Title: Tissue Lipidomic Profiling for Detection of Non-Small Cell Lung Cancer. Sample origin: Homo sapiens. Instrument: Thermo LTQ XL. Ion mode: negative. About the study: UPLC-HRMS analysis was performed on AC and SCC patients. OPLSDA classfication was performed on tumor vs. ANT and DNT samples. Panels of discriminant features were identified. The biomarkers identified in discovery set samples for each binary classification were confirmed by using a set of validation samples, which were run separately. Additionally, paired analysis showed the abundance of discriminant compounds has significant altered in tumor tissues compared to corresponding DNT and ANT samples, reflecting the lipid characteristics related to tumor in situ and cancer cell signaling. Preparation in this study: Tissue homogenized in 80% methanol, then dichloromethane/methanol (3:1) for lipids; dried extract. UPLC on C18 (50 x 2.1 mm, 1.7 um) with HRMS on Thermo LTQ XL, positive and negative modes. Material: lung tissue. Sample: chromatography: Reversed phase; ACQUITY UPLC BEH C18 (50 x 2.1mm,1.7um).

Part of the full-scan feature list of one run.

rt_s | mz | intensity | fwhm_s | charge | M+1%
56 | 778.9438 | 3.2e5 | 8 | - | -
56 | 395.2439 | 3.2e5 | 10 | - | -
56 | 477.2465 | 2.6e5 | 8 | - | -
56 | 496.2685 | 2.4e5 | 8 | - | -
56 | 362.2374 | 2.0e5 | 8 | - | -
56 | 466.1235 | 1.6e5 | 22 | - | -
56 | 671.4173 | 9.4e4 | 9 | - | -
56 | 173.0347 | 7.2e4 | 19 | - | -
56 | 243.1963 | 6.4e4 | 9 | - | -
56 | 213.0775 | 6.0e4 | 9 | - | -
58 | 483.2732 | 4.5e5 | 10 | 1 | 27
58 | 590.3475 | 4.1e5 | 10 | 1 | 34
58 | 559.3047 | 1.5e5 | 9 | - | -
58 | 301.2385 | 1.4e5 | 8 | - | -
58 | 191.1070 | 1.4e5 | 49 | - | -
58 | 678.4211 | 1.0e5 | 12 | - | -
58 | 350.2163 | 7.1e4 | 8 | - | -
58 | 554.2887 | 7.0e4 | 10 | - | -
60 | 144.1018 | 3.2e5 | 8 | - | -
60 | 347.1718 | 1.9e5 | 6 | - | -
60 | 188.0920 | 1.5e5 | 12 | - | -
60 | 552.3311 | 1.3e5 | 10 | - | -
60 | 104.0240 | 1.3e5 | 49 | - | -
60 | 223.7979 | 1.1e5 | 26 | - | -
60 | 623.3202 | 1.1e5 | 10 | - | -
60 | 300.2003 | 1.1e5 | 7 | - | -
60 | 221.8001 | 9.2e4 | 16 | - | -
60 | 630.9490 | 8.7e4 | 7 | - | -
60 | 139.0137 | 6.2e4 | 19 | - | -
60 | 504.2739 | 6.1e4 | 8 | - | -
60 | 468.3449 | 5.8e4 | 8 | - | -
60 | 115.0289 | 4.9e4 | 21 | - | -
60 | 122.0428 | 4.7e4 | 17 | - | -
62 | 381.2317 | 5.6e5 | 8 | 1 | 20
62 | 281.2486 | 4.9e5 | 8 | 1 | 20
62 | 502.2946 | 3.5e5 | 12 | 1 | 29
62 | 109.0394 | 3.1e5 | 51 | - | -
62 | 470.3490 | 2.9e5 | 6 | - | -
62 | 123.0075 | 1.0e5 | 49 | - | -
62 | 204.9564 | 6.8e4 | 12 | - | -
62 | 464.2785 | 6.2e4 | 8 | - | -
62 | 225.0774 | 5.0e4 | 10 | - | -
63 | 425.2581 | 3.2e5 | 8 | 1 | 20
63 | 392.2632 | 2.1e5 | 8 | - | -
63 | 469.2842 | 1.7e5 | 12 | - | -
63 | 299.2591 | 1.5e5 | 12 | - | -
63 | 269.2123 | 1.5e5 | 16 | - | -
63 | 488.3591 | 1.5e5 | 6 | - | -
63 | 295.2278 | 1.3e5 | 12 | - | -
63 | 544.3652 | 1.3e5 | 19 | - | -
63 | 409.2362 | 9.3e4 | 8 | - | -
63 | 123.0551 | 6.4e4 | 22 | - | -
63 | 131.0702 | 6.3e4 | 15 | - | -
63 | 191.0353 | 5.9e4 | 23 | - | -
64 | 608.3189 | 5.8e5 | 10 | 1 | 31
64 | 635.3437 | 2.7e5 | 8 | - | -
64 | 592.3035 | 2.2e5 | 8 | 1 | 46
64 | 616.3629 | 1.8e5 | 12 | 1 | 35
64 | 120.0554 | 1.7e5 | 50 | - | -
64 | 624.2926 | 1.2e5 | 6 | - | -
64 | 532.2989 | 1.2e5 | 8 | - | -
64 | 568.3257 | 1.0e5 | 6 | - | -
64 | 135.0836 | 9.7e4 | 8 | - | -
64 | 332.4795 | 6.2e4 | 12 | - | -
66 | 321.2107 | 5.7e5 | 13 | 1 | 15
66 | 190.0139 | 3.1e5 | 258 | - | -
66 | 506.3250 | 1.9e5 | 10 | - | -
66 | 653.4065 | 1.7e5 | 9 | - | -
66 | 1061.6800 | 1.7e5 | 7 | 1 | 63
66 | 610.3732 | 1.1e5 | 7 | - | -
66 | 742.9466 | 1.1e5 | 7 | - | -
66 | 158.0713 | 7.3e4 | 37 | - | -
66 | 226.0364 | 6.3e4 | 24 | - | -
66 | 129.0445 | 4.8e4 | 14 | - | -
68 | 947.6116 | 4.3e5 | 8 | - | -
68 | 691.3988 | 3.2e5 | 10 | - | -
68 | 973.6278 | 2.2e5 | 6 | - | -
68 | 556.3039 | 1.5e5 | 8 | - | -
68 | 693.3972 | 1.4e5 | 9 | - | -
68 | 793.2684 | 1.1e5 | 41 | - | -
68 | 520.2662 | 1.1e5 | 11 | - | -
68 | 214.0615 | 5.3e4 | 27 | - | -
70 | 163.9072 | 4.2e5 | 37 | - | -
70 | 718.4183 | 2.6e5 | 12 | 1 | 34
70 | 794.3951 | 1.7e5 | 8 | - | -
70 | 546.2818 | 9.7e4 | 18 | - | -
70 | 167.9025 | 9.2e4 | 22 | - | -
70 | 292.0552 | 8.4e4 | 31 | - | -
72 | 314.2161 | 3.1e5 | 12 | - | -
72 | 592.3627 | 3.0e5 | 10 | - | -
72 | 506.2887 | 2.7e5 | 7 | - | -
72 | 433.2531 | 2.1e5 | 10 | - | -
72 | 582.3411 | 1.2e5 | 10 | - | -
72 | 230.0351 | 1.1e5 | 16 | - | -
72 | 196.9098 | 8.8e4 | 34 | - | -
72 | 248.0287 | 8.7e4 | 23 | - | -
72 | 178.0613 | 5.4e4 | 14 | - | -
74 | 301.2174 | 5.1e5 | 6 | - | -
74 | 231.0314 | 4.0e5 | 39 | - | -
74 | 792.9426 | 3.5e5 | 8 | - | -
